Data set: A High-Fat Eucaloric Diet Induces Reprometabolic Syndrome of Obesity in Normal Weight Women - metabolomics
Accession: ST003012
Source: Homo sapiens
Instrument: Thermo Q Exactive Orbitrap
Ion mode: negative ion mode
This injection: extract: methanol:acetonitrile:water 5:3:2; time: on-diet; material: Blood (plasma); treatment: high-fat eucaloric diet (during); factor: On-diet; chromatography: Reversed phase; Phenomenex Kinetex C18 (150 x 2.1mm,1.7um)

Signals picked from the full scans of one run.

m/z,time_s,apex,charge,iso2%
234.898,85,2.6e4,-,-
200.910,85,2.2e4,-,-
206.949,85,2.1e4,-,-
219.077,85,2.0e4,-,-
157.920,85,1.6e4,-,-
162.959,86,2.7e5,-,-
228.932,86,1.5e5,-,-
188.939,86,1.1e5,-,-
204.970,86,9.8e4,-,-
198.965,86,7.7e4,-,-
168.972,86,4.9e4,-,-
270.943,86,4.1e4,-,-
180.925,86,4.1e4,-,-
294.904,86,4.1e4,-,-
262.928,86,3.9e4,-,-
220.913,86,3.4e4,-,-
334.897,86,2.6e4,-,-
276.943,86,2.6e4,-,-
268.925,86,2.4e4,-,-
246.898,86,2.2e4,-,-
272.922,86,1.9e4,-,-
195.939,86,1.5e4,-,-
310.936,86,1.5e4,-,-
184.949,86,2.5e5,-,-
144.974,86,4.5e4,-,-
164.977,86,2.4e4,-,-
308.933,86,2.3e4,-,-
190.954,87,3.3e5,-,-
256.927,87,1.1e5,-,-
206.897,87,1.0e5,-,-
230.955,87,9.0e4,-,-
150.961,87,5.8e4,-,-
163.967,87,5.2e4,-,-
182.988,87,4.0e4,-,-
296.919,87,3.9e4,-,-
208.921,87,3.5e4,-,-
338.930,87,3.1e4,-,-
224.942,87,3.0e4,-,-
322.949,87,2.4e4,-,-
177.982,87,2.2e4,-,-
230.948,87,2.1e4,-,-
164.956,87,2.0e4,-,-
202.960,87,1.5e4,-,-
286.938,87,3.3e5,-,-
232.965,87,3.1e5,1,-
220.965,87,2.3e5,-,-
258.943,87,2.2e5,-,-
288.953,87,2.1e5,-,-
326.930,87,1.8e5,-,-
102.955,87,1.1e5,-,-
272.958,87,9.8e4,-,-
244.971,87,9.8e4,-,-
324.915,87,9.6e4,-,-
340.946,87,8.4e4,-,-
184.915,87,8.3e4,-,-
394.918,87,7.4e4,-,-
392.902,87,6.2e4,-,-
252.938,87,5.5e4,-,-
274.886,87,4.7e4,-,-
104.952,87,4.2e4,-,-
330.915,87,3.0e4,-,-
364.907,87,3.0e4,-,-
246.890,87,2.8e4,-,-
276.909,87,2.4e4,-,-
344.931,87,2.3e4,-,-
398.903,87,2.2e4,-,-
298.943,87,2.2e4,-,-
93.990,87,1.7e4,-,-
320.925,87,1.7e4,-,-
466.891,87,1.5e4,-,-
300.953,87,2.1e5,-,-
354.925,87,2.0e5,-,-
128.979,87,1.0e5,-,-
356.941,87,8.2e4,-,-
460.890,87,3.1e4,-,-
406.918,87,3.0e4,-,-
129.975,87,3.0e4,-,-
266.953,87,2.8e4,-,-
334.941,87,1.6e4,-,-
422.913,88,1.1e5,-,-
408.933,88,7.0e4,-,-
490.900,88,6.1e4,-,-
462.905,88,4.7e4,-,-
438.944,88,4.0e4,-,-
558.888,88,3.2e4,-,-
530.893,88,3.0e4,-,-
288.901,88,2.9e4,-,-
474.905,88,2.6e4,-,-
528.877,88,2.5e4,-,-
542.893,88,2.3e4,-,-
452.923,88,2.1e4,-,-
596.864,88,1.9e4,-,-
342.873,88,1.9e4,-,-
380.947,88,1.5e4,-,-
302.969,88,2.5e5,1,-
368.941,88,1.8e5,1,-
436.928,88,1.2e5,-,-
370.956,88,1.0e5,-,-
476.921,88,4.7e4,-,-
229.019,88,4.1e4,-,-
354.962,88,3.5e4,-,-
424.929,88,2.5e4,-,-
534.926,88,2.4e4,-,-
356.889,88,2.1e4,-,-
234.981,89,2.3e5,-,-
504.916,89,8.6e4,-,-
572.903,89,4.6e4,-,-
466.939,89,4.0e4,-,-
384.936,89,4.0e4,-,-
422.949,89,3.8e4,-,-
490.936,89,3.4e4,-,-
558.924,89,3.0e4,-,-
198.931,89,2.9e4,-,-
640.891,89,2.3e4,-,-
166.993,89,4.0e5,-,-
180.972,89,3.5e5,-,-
316.985,89,3.1e5,1,4
248.961,89,3.0e5,1,-
382.957,89,1.8e5,-,-
314.969,89,1.4e5,-,-
384.972,89,1.3e5,-,-
450.944,89,1.2e5,-,-
113.988,89,1.2e5,-,-
316.948,89,1.2e5,-,-
398.951,89,9.3e4,-,-
518.931,89,8.3e4,-,-
586.919,89,6.6e4,-,-
452.960,89,5.7e4,-,-
171.002,89,5.3e4,-,-
112.980,89,3.6e4,-,-
544.908,89,3.2e4,-,-
630.946,89,3.1e4,-,-
572.939,89,3.1e4,-,-
394.962,89,2.6e4,-,-
158.006,89,2.6e4,-,-
626.911,89,2.1e4,-,-
612.895,89,2.1e4,-,-
624.896,89,1.6e4,-,-
248.997,89,3.5e5,1,-
330.964,89,2.9e5,-,-
412.967,89,2.0e5,1,-
398.988,89,1.7e5,1,-
464.959,89,1.2e5,-,-
246.981,89,1.2e5,-,-
142.995,89,1.1e5,-,-
480.954,89,9.0e4,-,-
600.934,89,7.7e4,-,-
466.975,89,6.7e4,-,-
328.985,89,6.4e4,-,-
562.957,89,6.4e4,-,-
258.987,89,6.2e4,-,-
116.971,89,5.2e4,-,-
668.923,89,5.0e4,-,-
114.989,89,4.8e4,-,-
654.907,89,4.7e4,-,-
326.975,89,4.7e4,-,-
548.942,89,3.9e4,-,-
112.988,89,3.7e4,-,-
312.959,89,3.2e4,-,-
436.964,89,2.7e4,-,-
93.027,89,2.3e4,-,-
616.930,89,2.1e4,-,-
495.973,89,2.0e4,-,-
141.010,90,1.5e5,-,-
532.947,90,1.1e5,-,-
682.938,90,6.3e4,-,-
832.928,90,2.8e4,-,-
736.910,90,2.8e4,-,-
504.952,90,2.7e4,-,-
586.955,90,2.4e4,-,-
640.927,90,2.3e4,-,-
518.968,90,2.2e4,-,-
764.942,90,4.1e4,-,-
846.944,90,3.2e4,-,-
118.968,90,1.7e4,-,-
331.000,90,4.1e5,1,-
413.004,90,1.9e5,1,-
396.972,90,1.8e5,-,-
494.970,90,1.6e5,-,-
546.963,90,1.4e5,1,-
478.975,90,1.2e5,-,-
126.995,90,1.1e5,-,-
614.950,90,9.8e4,-,-
480.991,90,9.1e4,-,-
644.962,90,6.6e4,-,-
476.965,90,4.5e4,-,-
109.985,90,4.1e4,-,-
750.926,90,3.4e4,-,-
408.978,90,3.4e4,-,-
562.994,90,2.6e4,-,-
558.968,90,2.2e4,-,-
654.942,90,2.1e4,-,-
740.981,91,4.3e4,-,-
860.960,91,4.2e4,-,-
100.008,91,2.3e4,-,-
668.957,91,2.3e4,-,-
331.968,91,1.8e4,-,-
576.973,91,1.3e5,1,-
560.978,91,1.3e5,1,-
658.977,91,1.1e5,-,-
710.969,91,9.1e4,-,-
696.954,91,7.9e4,-,-
492.991,91,7.4e4,-,-
778.957,91,6.2e4,-,-
577.009,91,3.1e4,-,-
194.057,91,2.7e4,-,-
640.971,91,2.5e4,-,-
722.927,91,2.0e4,-,-
410.988,91,1.1e5,-,-
628.966,91,1.1e5,-,-
263.980,91,4.3e4,-,-
822.982,91,1.8e4,-,-
928.946,91,1.8e4,-,-
126.985,91,1.8e4,-,-
92.973,91,1.7e4,-,-
122.035,92,1.8e5,-,-
792.973,92,6.5e4,-,-
874.975,92,4.7e4,-,-
673.995,92,2.9e4,-,-
942.962,92,2.6e4,-,-
143.990,92,2.3e4,-,-
159.040,92,2.3e4,-,-
68.780,92,1.6e4,-,-
345.016,92,3.4e5,1,-
129.004,92,1.5e5,-,-
495.007,92,9.5e4,-,-
141.007,92,6.1e4,-,-
155.032,92,2.8e4,-,-
443.004,92,2.6e4,-,-
659.979,92,2.3e4,-,-
428.022,92,1.8e4,-,-
108.055,92,1.7e4,-,-
86.023,93,4.2e5,-,-
590.989,93,2.9e5,1,-
100.998,93,2.5e5,-,-
754.997,93,1.1e5,-,-
642.982,93,9.4e4,-,-
724.985,93,8.5e4,-,-
185.017,93,8.0e4,-,-
509.022,93,7.6e4,-,-
490.981,93,5.8e4,-,-
340.990,93,5.6e4,-,-
141.029,93,5.3e4,-,-
806.988,93,5.0e4,-,-
836.999,93,3.7e4,-,-
361.000,93,3.6e4,-,-
784.030,93,2.8e4,-,-
209.999,93,2.6e4,-,-
180.027,93,2.3e4,-,-
970.994,93,1.8e4,-,-
672.993,93,2.1e5,-,-
572.984,93,3.9e4,-,-
669.003,93,2.6e4,-,-
682.971,93,2.6e4,-,-
770.014,93,2.5e4,-,-
153.066,93,2.1e4,-,-
422.993,93,3.6e4,-,-
508.985,94,4.2e5,1,-
687.008,94,3.7e5,1,7
141.010,94,3.7e5,-,-
715.039,94,2.8e5,1,-
427.019,94,1.6e5,-,-
783.027,94,1.5e5,-,-
127.004,94,1.2e5,-,-
126.995,94,1.1e5,-,-
574.994,94,8.5e4,-,-
797.042,94,8.4e4,-,-
656.997,94,7.9e4,-,-
225.024,94,7.7e4,-,-
141.061,94,6.6e4,-,-
851.013,94,6.6e4,-,-
739.001,94,4.5e4,-,-
553.037,94,4.3e4,-,-
674.950,94,4.2e4,-,-
223.008,94,4.1e4,-,-
68.781,94,4.0e4,-,-
888.990,94,3.9e4,-,-
643.984,94,3.8e4,-,-
919.001,94,3.4e4,-,-
223.029,94,3.4e4,-,-
292.003,94,3.3e4,-,-
108.005,94,3.0e4,-,-
70.338,94,2.6e4,-,-
876.933,94,2.5e4,-,-
97.026,94,2.4e4,-,-
635.040,94,2.4e4,-,-
755.999,94,2.3e4,-,-
67.224,94,2.2e4,-,-
77.893,94,2.1e4,-,-
764.973,94,1.9e4,-,-
149.060,94,1.8e4,-,-
224.015,94,1.8e4,-,-
76.335,94,1.5e4,-,-
701.024,94,4.1e5,1,-
769.011,94,1.5e5,-,-
504.996,94,5.1e4,-,-
770.971,94,4.2e4,-,-
211.008,94,3.5e4,-,-
182.012,94,3.4e4,-,-
278.996,94,3.4e4,-,-
654.987,94,2.6e4,-,-
306.019,94,2.5e4,-,-
144.023,94,2.5e4,-,-
956.977,94,2.3e4,-,-
195.038,94,1.9e4,-,-
131.045,94,1.8e4,-,-
933.017,94,3.1e4,-,-
634.039,95,8.8e4,-,-
865.030,95,5.2e4,-,-
732.016,95,3.2e4,-,-
879.045,95,2.3e4,-,-
552.036,95,1.6e5,-,-
808.945,95,3.5e4,-,-
822.961,95,3.2e4,-,-
127.995,95,2.3e5,-,-
702.982,95,1.6e5,1,-
82.002,95,1.1e5,-,-
389.031,95,1.0e5,-,-
113.980,95,9.2e4,-,-
375.015,95,8.5e4,-,-
113.992,95,7.6e4,-,-
799.000,95,7.5e4,-,-
568.010,95,7.2e4,-,-
621.982,95,4.2e4,-,-
264.016,95,3.6e4,-,-
67.986,95,2.9e4,-,-
821.003,95,2.5e4,-,-
143.990,95,2.3e4,-,-
104.017,95,1.9e4,-,-
115.050,96,4.2e5,-,-
634.994,96,3.3e5,1,-
606.963,96,1.2e5,1,-
731.013,96,1.1e5,-,-
124.000,96,1.1e5,-,-
784.985,96,8.2e4,1,-
688.968,96,7.5e4,-,-
592.947,96,5.2e4,-,-
587.000,96,3.5e4,-,-
658.954,96,3.4e4,-,-
740.958,96,3.2e4,-,-
890.949,96,3.1e4,-,-
151.012,96,1.8e4,-,-
649.010,96,2.4e5,1,11
716.997,96,2.1e5,-,-
553.994,96,7.3e4,-,-
813.016,96,4.1e4,-,-
866.988,96,3.3e4,-,-
904.966,96,3.2e4,-,-
718.998,96,1.9e4,-,-
100.998,96,3.4e5,-,-
539.979,96,4.4e4,-,-
590.967,96,3.6e4,-,-
644.939,96,3.5e4,-,-
881.004,96,3.3e4,-,-
109.003,96,2.5e4,-,-
195.996,96,1.8e4,-,-
390.982,97,6.8e4,-,-
487.001,97,4.2e4,-,-
814.975,97,3.6e4,-,-
622.978,97,3.0e4,-,-
70.556,97,1.7e4,-,-
126.996,97,1.0e5,-,-
538.975,97,3.5e5,-,-
620.979,97,2.6e5,-,-
210.007,97,1.4e5,-,-
664.984,97,1.2e5,-,-
746.987,97,5.6e4,-,-
554.990,97,4.8e4,-,-
718.000,97,4.3e4,-,-
127.006,97,4.1e4,-,-
636.994,97,3.9e4,-,-
562.936,97,3.5e4,-,-
726.942,97,3.2e4,-,-
508.965,97,3.0e4,-,-
786.943,97,2.7e4,-,-
828.990,97,2.3e4,-,-
689.971,97,2.1e4,-,-
456.972,98,3.8e5,1,-
732.972,98,9.7e4,1,23
734.930,98,4.1e4,-,-
569.005,98,3.6e4,-,-
896.977,98,2.8e4,-,-
830.949,98,2.3e4,-,-
568.965,98,2.4e5,1,15
500.978,98,2.3e5,1,15
486.962,98,2.2e5,1,-
582.981,98,1.7e5,1,15
650.968,98,1.6e5,1,17
524.959,98,1.6e5,1,-
442.957,98,1.5e5,-,-
636.953,98,1.5e5,-,-
360.990,98,1.1e5,-,-
718.956,98,8.8e4,-,-
442.992,98,7.9e4,-,-
622.937,98,7.1e4,-,-
666.943,98,5.9e4,-,-
704.941,98,5.4e4,-,-
800.959,98,5.4e4,-,-
510.944,98,5.1e4,-,-
227.101,98,5.1e4,-,-
